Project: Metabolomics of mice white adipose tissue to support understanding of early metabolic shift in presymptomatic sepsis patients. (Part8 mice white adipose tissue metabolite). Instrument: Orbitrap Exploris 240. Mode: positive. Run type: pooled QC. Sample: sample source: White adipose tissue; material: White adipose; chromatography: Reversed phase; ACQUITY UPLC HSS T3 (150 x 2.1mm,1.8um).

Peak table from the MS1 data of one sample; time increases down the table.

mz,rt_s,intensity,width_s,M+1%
72.044,602,9.6e4,53,-
512.416,602,8.5e4,18,-
139.075,602,7.3e4,9,-
294.240,603,3.1e5,4,-
367.251,603,2.1e5,4,-
353.230,604,3.2e5,9,-
398.232,604,1.8e5,3,-
348.275,604,9.8e4,7,-
482.405,604,8.3e4,14,-
337.272,604,7.9e4,34,-
244.191,604,7.7e4,23,-
187.133,604,7.4e4,14,-
549.918,604,1.3e5,17,-
397.271,604,1.0e5,7,-
123.055,604,9.2e4,59,-
144.983,604,8.7e4,40,-
309.240,606,1.2e5,17,-
360.363,608,1.9e5,5,-
246.863,608,8.3e4,27,-
239.200,608,7.3e4,7,-
223.169,608,9.2e4,135,-
258.214,608,8.6e4,75,-
250.214,609,1.8e5,3,-
281.912,609,7.6e4,11,-
469.296,609,7.5e4,5,-
503.799,609,7.3e4,3,-
350.947,610,8.5e4,51,-
235.206,610,8.0e4,3,-
237.221,610,7.1e4,11,-
321.240,611,1.3e5,8,-
296.899,611,7.8e4,20,-
299.258,612,7.8e5,11,19
313.274,612,5.0e5,11,21
521.829,612,1.0e5,13,-
125.032,612,7.3e4,20,-
609.882,612,8.1e4,10,-
637.468,612,7.9e4,6,-
185.154,612,7.1e4,7,-
97.101,612,7.1e4,9,-
281.247,613,1.4e5,122,-
387.322,613,1.2e5,4,-
586.454,613,8.6e4,3,-
103.050,613,8.0e4,11,-
557.348,613,7.5e4,15,-
297.279,614,7.9e4,45,-
136.062,614,7.3e4,11,-
106.086,614,7.0e4,8,-
508.340,614,1.0e5,3,-
261.242,615,6.1e5,5,-
498.401,615,9.4e4,3,-
318.264,615,8.1e4,15,-
380.337,615,8.1e4,9,-
469.295,615,8.0e4,7,-
415.211,615,7.9e4,19,-
528.768,615,7.5e4,11,-
206.988,615,7.2e4,14,-
320.316,616,2.3e5,5,-
383.246,616,1.0e5,3,-
491.309,616,9.3e4,32,-
183.174,616,8.5e4,39,-
233.175,616,7.4e4,7,-
385.154,616,4.2e5,4,22
303.289,616,1.8e5,5,-
568.341,616,1.3e5,3,-
587.868,616,9.6e4,24,-
315.134,616,7.8e4,22,-
363.172,617,7.7e5,4,21
311.295,617,1.4e5,10,-
394.214,617,1.4e5,3,-
454.374,617,1.1e5,3,-
527.904,617,1.1e5,22,-
322.295,617,9.6e4,3,-
137.096,617,9.4e4,103,-
535.335,617,9.3e4,27,-
254.248,617,8.6e4,3,-
207.174,617,7.9e4,16,-
305.269,618,1.6e5,5,-
213.185,618,8.4e4,22,-
187.133,618,8.3e4,24,-
93.070,618,8.3e4,3,-
163.075,618,7.4e4,23,-
194.115,618,4.5e5,6,-
283.263,618,3.8e5,117,21
326.269,618,1.6e5,9,-
624.237,618,7.8e4,16,-
278.247,618,7.0e4,11,-
527.403,619,1.8e5,18,-
193.970,619,8.6e4,22,-
352.246,619,8.0e4,3,-
168.102,619,7.5e4,7,-
154.123,619,7.4e4,11,-
267.231,619,7.1e4,15,-
482.405,619,7.0e4,7,-
325.235,620,1.0e5,17,-
399.272,620,9.3e4,7,-
521.829,620,8.3e4,28,-
197.154,620,7.3e4,14,-
544.340,620,3.5e5,5,32
115.039,620,1.4e5,21,-
129.055,620,8.5e4,65,-
479.371,620,8.1e4,16,-
370.295,621,1.9e5,10,-
347.125,621,8.3e4,9,-
434.852,621,7.5e4,7,-
526.431,621,7.3e4,6,-
502.374,622,9.0e4,5,-
265.253,622,7.9e4,15,-
546.400,622,7.6e4,5,-
309.241,622,8.9e4,15,-
253.180,622,8.2e4,51,-
213.160,622,7.9e4,45,-
414.322,623,1.0e5,9,-
287.149,623,8.7e4,53,-
131.070,624,7.9e4,31,-
520.340,624,5.6e5,5,22
183.138,624,8.7e4,15,-
289.274,624,7.7e4,6,-
135.117,624,7.4e4,8,-
103.075,624,7.0e4,22,-
463.342,625,9.0e4,6,-
458.348,625,8.4e4,7,-
495.224,625,7.3e4,12,-
87.084,625,2.1e5,11,-
136.062,625,8.3e4,5,-
441.330,626,1.2e5,15,-
237.221,626,9.9e4,9,-
287.269,626,7.0e4,7,-
477.301,627,1.0e5,50,-
249.206,627,8.6e4,81,-
609.881,627,7.8e4,7,-
246.863,627,7.2e4,18,-
253.142,627,7.0e4,18,-
471.236,627,5.9e5,5,22
364.342,627,5.7e5,5,24
444.299,627,4.1e5,5,22
449.254,627,3.7e5,5,-
487.211,627,2.9e5,5,-
355.070,627,1.2e5,3,-
139.112,627,8.5e4,21,-
174.962,627,7.8e4,11,-
403.127,628,2.0e5,5,-
347.316,628,1.9e5,5,-
467.875,628,8.9e4,18,-
193.970,628,7.4e4,3,-
776.573,629,1.2e5,18,-
631.392,629,8.5e4,15,-
653.407,629,7.5e4,10,-
255.158,629,7.2e4,57,-
600.698,630,1.0e5,84,-
111.080,630,8.8e4,74,-
535.335,630,7.9e4,13,-
469.295,630,7.3e4,9,-
228.232,631,4.5e5,6,-
701.409,631,1.1e5,134,-
415.211,631,7.6e4,24,-
505.891,631,9.5e4,15,-
688.521,632,2.7e5,6,40
314.268,632,1.7e5,5,-
206.988,633,7.2e4,13,-
645.497,633,1.5e5,9,-
505.390,633,1.3e5,18,-
213.185,633,1.0e5,30,-
733.551,633,9.7e4,7,-
285.298,633,9.2e4,63,-
684.297,633,8.3e4,24,-
694.496,634,1.3e5,156,-
244.191,635,8.8e4,26,-
600.468,635,5.6e5,6,-
250.086,635,4.1e5,5,-
215.126,635,7.2e4,17,-
408.368,636,7.3e5,5,25
379.238,636,6.6e5,5,27
515.263,636,3.8e5,5,26
493.281,636,3.1e5,4,27
384.193,636,1.4e5,4,-
413.324,636,1.2e5,3,-
394.317,636,7.1e4,3,-
556.442,637,5.7e5,6,31
362.211,637,2.3e5,5,-
241.216,637,1.9e5,5,-
531.236,637,1.4e5,4,-
391.342,637,1.4e5,5,-
546.355,637,1.4e5,5,-
572.453,637,1.3e5,3,-
463.343,637,9.6e4,7,-
225.148,637,9.0e4,47,-
119.085,637,7.7e4,9,-
233.175,637,7.0e4,5,-
512.416,637,6.4e5,6,29
457.400,637,8.5e4,3,-
173.117,638,2.6e5,7,-
189.112,638,1.4e5,7,-
135.080,638,1.1e5,11,-
649.303,638,9.1e4,172,-
210.110,638,8.7e4,13,-
771.476,638,7.9e4,5,-
211.206,638,7.9e4,3,-
142.086,638,7.3e4,9,-
253.180,638,7.1e4,22,-
285.242,639,8.1e5,5,22
172.133,639,7.8e5,7,-
485.811,639,7.3e5,3,-
194.115,639,5.9e5,6,-
503.822,639,3.9e5,3,-
188.128,639,2.5e5,5,-
507.794,639,2.2e5,3,-
341.209,639,1.8e5,5,-
352.246,639,1.3e5,3,-
320.279,639,1.2e5,3,-
142.123,639,1.2e5,9,-
187.133,639,1.1e5,30,-
364.834,639,9.5e4,95,-
481.817,639,9.5e4,42,-
97.101,639,8.2e4,24,-
93.070,639,8.2e4,8,-
361.306,639,1.2e5,4,-
343.296,640,7.3e4,7,-
369.428,641,9.4e4,42,-
144.983,641,7.9e4,13,-
125.032,641,7.4e4,22,-
749.463,641,1.4e5,5,88
483.377,641,1.3e5,16,-
197.154,641,8.6e4,28,-
363.311,641,8.3e4,6,-
237.221,641,7.2e4,10,-
113.096,641,7.0e4,41,-
732.547,642,2.0e5,5,37
557.348,642,8.6e4,18,-
491.309,642,8.4e4,27,-
727.450,643,2.1e5,5,92
279.232,643,1.7e5,8,-
261.221,643,1.7e5,6,-
225.185,643,8.7e4,8,-
653.406,643,8.2e4,7,-
89.085,643,7.7e4,45,-
716.438,643,7.6e4,7,-
337.272,643,7.1e4,20,-
532.351,643,8.4e5,5,29
452.395,643,8.1e5,5,28
401.337,643,1.9e5,5,-
559.289,643,1.5e5,4,-
457.350,643,1.4e5,5,-
193.122,643,7.4e4,19,-
543.842,644,1.1e5,16,-
518.813,644,7.8e4,10,-
296.899,644,7.7e4,18,-
237.185,644,7.7e4,9,-
143.070,644,7.5e4,5,-
705.437,645,3.2e5,6,70
115.039,645,1.4e5,9,-
253.142,645,7.5e4,12,-
185.154,645,7.1e4,6,-
644.494,645,3.9e5,6,28
631.392,645,9.1e4,8,-
683.424,646,4.5e5,6,79
601.471,647,1.6e5,5,-
614.484,647,8.2e4,7,-
135.117,647,7.3e4,6,-
347.126,647,7.2e4,8,-
135.102,647,7.9e4,5,-
661.411,648,5.0e5,6,74
269.211,648,7.3e4,15,-
639.398,649,6.6e5,7,76
127.075,649,8.5e4,18,-
300.290,649,7.6e4,8,-
368.425,650,3.3e5,80,-
149.961,650,1.0e5,79,-
158.118,650,7.4e4,4,-
496.421,651,8.5e5,5,29
576.378,651,4.1e5,5,-
85.101,651,7.7e4,33,-
136.990,651,7.0e4,16,-
468.389,651,4.9e5,7,29
716.516,651,1.1e5,10,-
359.243,651,7.6e4,37,-
336.326,652,3.4e5,11,25
358.308,652,1.4e5,9,-
109.065,652,8.5e4,74,-
424.363,652,3.7e5,7,-
485.356,652,1.6e5,7,-
336.311,652,8.7e4,19,-
760.463,652,7.7e4,7,-
463.342,653,1.8e5,4,53
672.489,653,1.6e5,7,-
98.079,653,8.7e4,17,-
127.112,653,8.4e4,28,-
319.284,653,8.1e4,34,-
549.416,653,7.0e4,7,-
291.232,654,9.3e4,4,-
89.085,654,8.6e4,45,-
702.536,654,8.0e4,4,-
580.416,654,9.2e4,10,-
143.070,654,8.3e4,224,-
565.855,654,7.0e4,5,-
87.084,655,2.3e5,21,-
441.330,655,2.1e5,5,37
99.080,655,1.1e5,194,-
587.869,655,9.3e4,8,-
415.211,655,7.7e4,9,-
601.374,655,7.2e4,13,-
158.118,655,7.1e4,5,-
253.180,655,7.0e4,6,-
699.267,656,3.3e5,92,33
628.463,656,1.9e5,6,-
558.402,656,1.3e5,7,-
365.303,656,9.6e4,23,-
402.358,656,7.7e4,19,-
144.983,656,7.1e4,8,-
540.447,656,4.6e5,5,33
658.510,656,8.9e4,19,-
620.404,657,2.3e5,5,30
820.600,657,1.3e5,4,-
296.899,657,9.1e4,20,-
399.358,658,4.7e5,5,30
397.304,658,1.2e5,4,-
421.340,658,1.0e5,3,-
513.322,658,9.4e4,20,-
536.390,658,9.3e4,16,-
514.377,658,8.6e4,18,-
136.062,658,7.1e4,7,-
776.573,658,1.8e5,5,46
364.834,658,1.0e5,14,-
88.039,658,7.5e4,20,-
468.290,659,1.2e5,3,-
272.259,659,9.0e4,7,-
193.970,659,8.3e4,18,-
529.332,660,8.3e5,7,61
469.295,660,9.9e4,14,-
461.363,660,9.4e4,12,-
85.101,660,8.7e4,14,-
732.547,660,3.1e5,5,37
540.411,661,2.2e5,7,-
492.364,661,1.1e5,6,-
679.341,661,9.2e4,70,-
183.138,661,7.8e4,11,-
528.768,661,7.6e4,22,-
197.117,661,7.6e4,17,-
103.075,661,7.0e4,13,-
507.319,662,6.4e5,5,65
255.232,662,4.4e5,7,17
688.521,662,4.3e5,5,48
584.473,662,2.2e5,5,33
237.221,662,1.9e5,5,-
242.248,662,9.3e4,4,-
535.336,662,8.8e4,21,-
507.793,662,8.6e4,10,-
517.778,662,7.5e4,10,-
253.214,662,6.4e5,5,14
664.428,662,1.5e5,5,-
231.232,662,1.0e5,3,-
477.301,662,9.5e4,18,-
98.079,662,7.8e4,5,-
446.802,662,7.4e4,7,-
485.306,663,3.5e5,7,27
952.578,663,2.6e5,5,56
291.195,663,7.6e4,43,-
644.494,664,5.2e5,5,41
716.515,664,1.1e5,5,-
315.134,664,9.0e4,31,-
548.452,664,8.3e4,39,-
131.070,664,8.0e4,18,-
496.385,664,1.8e5,6,-
544.339,665,1.4e5,5,-
631.392,665,8.9e4,8,-
246.243,665,7.0e4,6,-
600.468,666,7.1e5,5,38
463.293,666,1.6e5,7,44
393.290,666,1.3e5,11,-
422.327,666,1.2e5,9,-
708.456,666,1.2e5,5,-
496.340,666,1.1e5,3,-
452.358,666,1.1e5,5,-
628.499,666,1.0e5,4,-
326.147,666,7.5e4,6,-
908.552,666,3.3e5,6,54
352.321,667,8.5e4,5,-
123.055,667,8.1e4,42,-
312.362,668,1.8e5,9,-
429.240,668,1.3e5,14,-
565.855,668,7.4e4,10,-
358.368,668,2.1e5,5,-
87.084,668,2.1e5,16,-
199.126,668,7.8e4,24,-
113.132,668,7.6e4,9,-
864.525,669,4.0e5,6,60
71.086,669,2.5e5,17,-
691.350,669,1.4e5,73,-
609.380,669,1.0e5,53,-
167.034,669,8.6e4,7,-
517.778,669,7.9e4,17,-
734.570,670,1.2e5,11,-
286.274,670,9.2e4,7,-
244.191,670,7.2e4,16,-
820.499,670,4.5e5,6,50
661.312,670,2.8e5,103,-
297.241,670,2.3e5,7,-
521.829,670,8.2e4,8,-
75.811,670,7.3e4,68,-
513.322,671,1.3e5,16,-
287.149,671,7.3e4,11,-
